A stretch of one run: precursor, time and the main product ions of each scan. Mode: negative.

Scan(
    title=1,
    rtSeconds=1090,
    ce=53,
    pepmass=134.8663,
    MZ=[82.0557,89.0253,91.9932,121.8549,134.8667],
    RelativeIntensity=[41,70,69,46,1000]
)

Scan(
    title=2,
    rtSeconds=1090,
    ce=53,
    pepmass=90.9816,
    MZ=[73.1956],
    RelativeIntensity=[1000]
)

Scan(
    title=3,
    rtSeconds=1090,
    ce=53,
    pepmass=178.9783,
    MZ=[75.1032,79.0427,84.9912,91.9902],
    RelativeIntensity=[85,89,1000,114]
)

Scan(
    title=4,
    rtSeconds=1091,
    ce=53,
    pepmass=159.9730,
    MZ=[61.9883,91.9923,133.0961,139.8770,141.8698],
    RelativeIntensity=[1000,71,41,47,72]
)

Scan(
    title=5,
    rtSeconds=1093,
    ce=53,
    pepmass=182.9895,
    MZ=[68.9958,112.9870],
    RelativeIntensity=[1000,264]
)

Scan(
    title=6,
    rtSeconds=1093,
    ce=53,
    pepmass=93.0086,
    MZ=[50.8766,51.9744,56.8930],
    RelativeIntensity=[758,773,1000]
)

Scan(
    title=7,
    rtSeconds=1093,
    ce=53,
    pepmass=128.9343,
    MZ=[51.6517,75.2368,84.9438],
    RelativeIntensity=[53,73,1000]
)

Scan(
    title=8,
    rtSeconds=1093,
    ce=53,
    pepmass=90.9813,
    MZ=[56.1945,63.0528,71.2041],
    RelativeIntensity=[846,1000,922]
)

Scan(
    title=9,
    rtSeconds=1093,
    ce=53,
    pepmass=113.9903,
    MZ=[61.0513,63.9588,68.9959,69.9994,91.9908],
    RelativeIntensity=[332,325,1000,575,702]
)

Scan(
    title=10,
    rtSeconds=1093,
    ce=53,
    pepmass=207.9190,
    MZ=[61.9883,69.8933,91.9899,94.8686,176.8162,188.8558],
    RelativeIntensity=[1000,78,132,81,91,96]
)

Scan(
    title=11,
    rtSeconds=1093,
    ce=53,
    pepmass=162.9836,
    MZ=[61.9884,70.1022,79.9396,91.9928,118.9936,135.8699],
    RelativeIntensity=[1000,172,213,256,385,216]
)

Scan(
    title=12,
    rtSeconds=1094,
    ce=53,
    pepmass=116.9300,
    MZ=[53.6229,81.8134,85.3023,95.9522,99.9268,110.6874,116.9298],
    RelativeIntensity=[194,204,230,241,1000,193,540]
)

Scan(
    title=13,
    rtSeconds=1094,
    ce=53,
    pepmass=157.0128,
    MZ=[53.8245,89.0247,91.9920,117.6467],
    RelativeIntensity=[523,1000,847,790]
)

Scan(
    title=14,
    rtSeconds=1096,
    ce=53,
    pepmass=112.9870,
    MZ=[68.9958],
    RelativeIntensity=[1000]
)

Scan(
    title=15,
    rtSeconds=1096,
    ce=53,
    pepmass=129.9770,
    MZ=[61.9884],
    RelativeIntensity=[1000]
)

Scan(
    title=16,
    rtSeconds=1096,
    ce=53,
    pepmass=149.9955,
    MZ=[57.9629,81.9180,83.0159,91.0012],
    RelativeIntensity=[906,1000,808,960]
)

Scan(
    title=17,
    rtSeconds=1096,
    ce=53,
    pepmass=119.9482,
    MZ=[61.9883,87.5271,95.5604,97.5999],
    RelativeIntensity=[1000,46,46,42]
)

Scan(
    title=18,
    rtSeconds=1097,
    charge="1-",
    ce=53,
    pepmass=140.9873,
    MZ=[54.7047,66.3881,71.0939,86.4724,86.7425,91.9913,98.6363],
    RelativeIntensity=[483,557,613,557,505,1000,542]
)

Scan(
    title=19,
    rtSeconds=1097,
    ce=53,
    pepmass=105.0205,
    MZ=[59.0138,62.8529,63.6769,64.1611,86.5044,97.5337,98.2685,99.7005],
    RelativeIntensity=[1000,89,81,91,98,108,99,105]
)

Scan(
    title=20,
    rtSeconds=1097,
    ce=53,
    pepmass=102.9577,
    MZ=[50.0676,50.0798,59.0138,61.9883,96.0690],
    RelativeIntensity=[612,597,754,1000,705]
)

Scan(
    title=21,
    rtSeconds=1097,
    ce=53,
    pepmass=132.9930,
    MZ=[68.9959,82.9334,91.9896,93.8980,112.9871],
    RelativeIntensity=[1000,130,193,107,195]
)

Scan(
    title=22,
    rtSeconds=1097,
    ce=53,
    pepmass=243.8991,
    MZ=[50.3336,56.1230,57.1953,60.2987,61.9883,65.2878,68.2580,80.5658,91.9915,119.5710,120.4980,122.0356,186.3161],
    RelativeIntensity=[85,59,74,60,1000,76,63,62,164,71,81,80,97]
)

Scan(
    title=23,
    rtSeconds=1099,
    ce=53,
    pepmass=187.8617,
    MZ=[61.9883,141.8694,159.8801,187.8628],
    RelativeIntensity=[1000,604,454,49]
)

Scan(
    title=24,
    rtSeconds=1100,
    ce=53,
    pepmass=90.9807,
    MZ=[53.8039,55.0990],
    RelativeIntensity=[738,1000]
)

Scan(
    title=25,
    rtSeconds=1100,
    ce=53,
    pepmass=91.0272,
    MZ=[58.1553,64.3907,81.4675],
    RelativeIntensity=[687,670,1000]
)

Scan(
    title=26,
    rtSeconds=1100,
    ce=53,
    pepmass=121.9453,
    MZ=[61.9883,73.9007,94.0310],
    RelativeIntensity=[1000,147,307]
)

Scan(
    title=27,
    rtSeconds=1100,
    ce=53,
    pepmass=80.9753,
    MZ=[50.5661,52.1089,52.4316,54.6916],
    RelativeIntensity=[708,849,759,1000]
)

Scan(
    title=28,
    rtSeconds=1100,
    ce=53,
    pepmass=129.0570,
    MZ=[61.9883,64.9871,84.9436,91.9916],
    RelativeIntensity=[162,84,1000,119]
)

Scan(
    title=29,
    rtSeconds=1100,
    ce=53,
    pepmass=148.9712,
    MZ=[58.8935,61.9883,63.9927,80.0616],
    RelativeIntensity=[209,1000,931,234]
)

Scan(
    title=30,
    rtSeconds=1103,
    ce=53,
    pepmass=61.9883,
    MZ=[61.9883],
    RelativeIntensity=[1000]
)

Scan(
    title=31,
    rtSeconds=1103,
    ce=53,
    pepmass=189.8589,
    MZ=[61.9883,143.8667,161.8772,189.8596],
    RelativeIntensity=[1000,579,373,75]
)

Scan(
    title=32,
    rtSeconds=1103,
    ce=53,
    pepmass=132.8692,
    MZ=[68.9958,91.9918,112.9877,114.1490,132.8693],
    RelativeIntensity=[475,103,59,49,1000]
)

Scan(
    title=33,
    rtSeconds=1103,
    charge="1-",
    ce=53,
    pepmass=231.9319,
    MZ=[61.9884,89.8801,99.9269,108.0566,191.7869,198.2539,227.7505],
    RelativeIntensity=[1000,101,277,96,117,119,119]
)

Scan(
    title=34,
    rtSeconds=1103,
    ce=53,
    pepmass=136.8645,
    MZ=[79.8908,93.0355,116.8678,136.8641],
    RelativeIntensity=[112,241,142,1000]
)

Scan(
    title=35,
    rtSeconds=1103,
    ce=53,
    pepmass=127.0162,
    MZ=[50.1488,72.1959,73.0712,78.7396,82.9465,120.8095],
    RelativeIntensity=[41,41,50,46,1000,52]
)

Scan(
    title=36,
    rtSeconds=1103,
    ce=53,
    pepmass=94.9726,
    MZ=[51.6158,62.5553,67.1492,79.0209,91.9897],
    RelativeIntensity=[733,788,1000,753,786]
)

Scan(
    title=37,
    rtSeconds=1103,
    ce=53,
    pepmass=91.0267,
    MZ=[55.4346,62.7076,69.4390,80.4282,85.1948],
    RelativeIntensity=[816,907,1000,905,989]
)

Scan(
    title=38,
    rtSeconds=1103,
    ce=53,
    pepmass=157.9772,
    MZ=[55.3892,61.9883,86.8500,119.6849,121.4762,136.2466],
    RelativeIntensity=[53,1000,59,68,72,62]
)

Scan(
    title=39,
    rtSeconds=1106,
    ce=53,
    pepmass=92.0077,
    MZ=[91.9893,91.9943,92.0353],
    RelativeIntensity=[1000,606,604]
)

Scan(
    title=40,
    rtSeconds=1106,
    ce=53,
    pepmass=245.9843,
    MZ=[61.9884],
    RelativeIntensity=[1000]
)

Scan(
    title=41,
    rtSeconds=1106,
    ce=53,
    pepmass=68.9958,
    MZ=[52.5643,58.0123,63.1506,64.4536,65.4353],
    RelativeIntensity=[869,1000,879,876,999]
)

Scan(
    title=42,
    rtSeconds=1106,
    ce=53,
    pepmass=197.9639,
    MZ=[61.9883,68.9958,103.9778],
    RelativeIntensity=[1000,201,54]
)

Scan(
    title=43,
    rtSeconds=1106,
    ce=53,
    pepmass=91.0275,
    MZ=[60.2911,60.5245,73.5187,74.9328,76.1991],
    RelativeIntensity=[694,720,1000,898,889]
)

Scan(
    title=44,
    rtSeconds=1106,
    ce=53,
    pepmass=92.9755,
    MZ=[58.9686,65.0143,88.8616],
    RelativeIntensity=[679,813,1000]
)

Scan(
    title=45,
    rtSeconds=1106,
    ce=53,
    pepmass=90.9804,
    MZ=[56.8137,59.9855,61.1878,65.0681,67.8584,68.4397,73.4269,76.4576,83.7300],
    RelativeIntensity=[729,1000,827,863,800,853,883,973,839]
)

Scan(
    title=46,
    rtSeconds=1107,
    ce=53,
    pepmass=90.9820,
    MZ=[60.4629,61.5710,66.4218,66.7321,77.0546,86.7123],
    RelativeIntensity=[799,742,841,857,848,1000]
)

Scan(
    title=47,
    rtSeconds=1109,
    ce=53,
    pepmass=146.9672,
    MZ=[61.9883],
    RelativeIntensity=[1000]
)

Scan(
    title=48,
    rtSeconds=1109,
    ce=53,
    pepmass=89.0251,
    MZ=[69.4054,77.2196,89.0251],
    RelativeIntensity=[42,35,1000]
)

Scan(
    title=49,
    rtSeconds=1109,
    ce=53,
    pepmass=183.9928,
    MZ=[61.0409,68.9958,69.9993,91.9904,112.9866,113.9903,119.0457],
    RelativeIntensity=[51,1000,429,58,78,156,52]
)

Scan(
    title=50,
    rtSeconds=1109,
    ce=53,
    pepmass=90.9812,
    MZ=[57.8404,63.9041,77.8434,79.0210],
    RelativeIntensity=[830,971,929,1000]
)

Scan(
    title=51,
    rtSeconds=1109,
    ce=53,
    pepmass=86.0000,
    MZ=[51.9861,56.9818,71.9810,86.0004],
    RelativeIntensity=[166,172,180,1000]
)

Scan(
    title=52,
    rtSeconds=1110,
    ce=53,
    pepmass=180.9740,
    MZ=[51.0142,61.9884,83.0254,91.9921,92.9211],
    RelativeIntensity=[317,402,584,428,1000]
)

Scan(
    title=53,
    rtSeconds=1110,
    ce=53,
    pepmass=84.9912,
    MZ=[51.7100,54.0854,63.7823,67.6316,72.3293,75.4140,84.9913],
    RelativeIntensity=[202,220,234,166,203,208,1000]
)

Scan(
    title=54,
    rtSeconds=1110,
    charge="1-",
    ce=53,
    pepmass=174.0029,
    MZ=[61.9884,69.9910,137.9780,142.1685],
    RelativeIntensity=[1000,57,73,73]
)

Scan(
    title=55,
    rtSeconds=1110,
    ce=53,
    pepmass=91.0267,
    MZ=[59.9852,72.0262,87.9636],
    RelativeIntensity=[980,919,1000]
)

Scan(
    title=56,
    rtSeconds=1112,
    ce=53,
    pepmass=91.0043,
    MZ=[53.0819,53.9516,53.9544,57.0261,58.9348,60.0846,63.0579,64.0316,69.9657,78.9974,82.0189,83.0896,84.8658,86.0221],
    RelativeIntensity=[727,661,621,1000,842,675,820,668,871,705,681,715,723,896]
)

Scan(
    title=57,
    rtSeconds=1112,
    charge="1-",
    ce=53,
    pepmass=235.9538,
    MZ=[61.9883],
    RelativeIntensity=[1000]
)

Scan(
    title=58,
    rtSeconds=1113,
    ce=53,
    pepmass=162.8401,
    MZ=[50.6981,56.3518,61.9884,78.5362,118.9940,156.2304,162.8406],
    RelativeIntensity=[146,152,1000,195,399,207,797]
)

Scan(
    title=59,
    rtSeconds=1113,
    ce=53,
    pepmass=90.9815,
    MZ=[52.0724,53.0706,53.9868,56.0093,61.8940,62.9689,63.9718,65.9567,72.0439,73.9414,74.9652,75.0545,75.9414,76.9834,82.0140,83.9441,84.0432],
    RelativeIntensity=[1000,782,860,947,815,753,929,873,962,897,871,959,838,801,941,910,992]
)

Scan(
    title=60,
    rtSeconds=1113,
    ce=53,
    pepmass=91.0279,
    MZ=[51.7125,55.8646,56.9183,58.5982,63.0062,73.1605],
    RelativeIntensity=[1000,791,881,863,956,955]
)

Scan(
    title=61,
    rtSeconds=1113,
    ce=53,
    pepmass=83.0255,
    MZ=[50.9900,54.9577,60.0501,83.0255],
    RelativeIntensity=[71,77,81,1000]
)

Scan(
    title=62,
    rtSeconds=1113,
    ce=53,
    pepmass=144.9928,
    MZ=[51.8056,78.9660,80.9962,82.1608,86.6123,91.9921,140.3323],
    RelativeIntensity=[252,467,1000,264,313,378,311]
)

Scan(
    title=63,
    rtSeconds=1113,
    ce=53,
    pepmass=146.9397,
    MZ=[61.9883],
    RelativeIntensity=[1000]
)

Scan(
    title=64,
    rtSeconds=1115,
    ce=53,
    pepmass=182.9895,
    MZ=[68.9959,112.9871],
    RelativeIntensity=[1000,254]
)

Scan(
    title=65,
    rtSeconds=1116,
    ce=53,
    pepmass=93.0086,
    MZ=[65.0145,80.0170,93.0105],
    RelativeIntensity=[829,613,1000]
)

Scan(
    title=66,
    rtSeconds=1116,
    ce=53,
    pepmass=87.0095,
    MZ=[58.7002,59.2912,69.3427,76.3314,87.0093],
    RelativeIntensity=[615,534,574,659,1000]
)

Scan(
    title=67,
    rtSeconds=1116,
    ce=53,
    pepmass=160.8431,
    MZ=[132.9263,160.8433],
    RelativeIntensity=[183,1000]
)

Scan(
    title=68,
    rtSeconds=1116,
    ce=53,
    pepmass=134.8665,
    MZ=[89.0248,91.9893,109.9404,111.9272,123.0785,134.8670],
    RelativeIntensity=[60,59,51,44,47,1000]
)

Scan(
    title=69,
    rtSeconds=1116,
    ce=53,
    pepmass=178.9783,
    MZ=[84.8792,84.9913,91.9904,96.9126],
    RelativeIntensity=[90,1000,140,97]
)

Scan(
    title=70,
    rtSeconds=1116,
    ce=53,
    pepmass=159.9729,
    MZ=[61.9883,80.9464,91.9894,141.8695],
    RelativeIntensity=[1000,42,79,63]
)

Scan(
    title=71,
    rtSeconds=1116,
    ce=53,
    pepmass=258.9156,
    MZ=[58.9589,61.9885,66.0321,71.0266,76.0714,87.9261,91.9894,91.9945,102.9498,106.9199,116.8488,140.0300,245.2231],
    RelativeIntensity=[584,477,412,409,399,707,1000,602,936,420,418,457,403]
)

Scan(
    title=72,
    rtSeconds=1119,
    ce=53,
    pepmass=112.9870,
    MZ=[68.9958],
    RelativeIntensity=[1000]
)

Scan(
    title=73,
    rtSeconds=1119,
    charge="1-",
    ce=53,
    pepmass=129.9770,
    MZ=[61.9883],
    RelativeIntensity=[1000]
)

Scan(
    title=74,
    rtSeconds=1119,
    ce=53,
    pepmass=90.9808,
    MZ=[51.5322,55.4464,79.9693,81.5516,86.5849],
    RelativeIntensity=[833,850,945,795,1000]
)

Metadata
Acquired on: Thermo Q Exactive Orbitrap
Sample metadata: run type: blank
Study: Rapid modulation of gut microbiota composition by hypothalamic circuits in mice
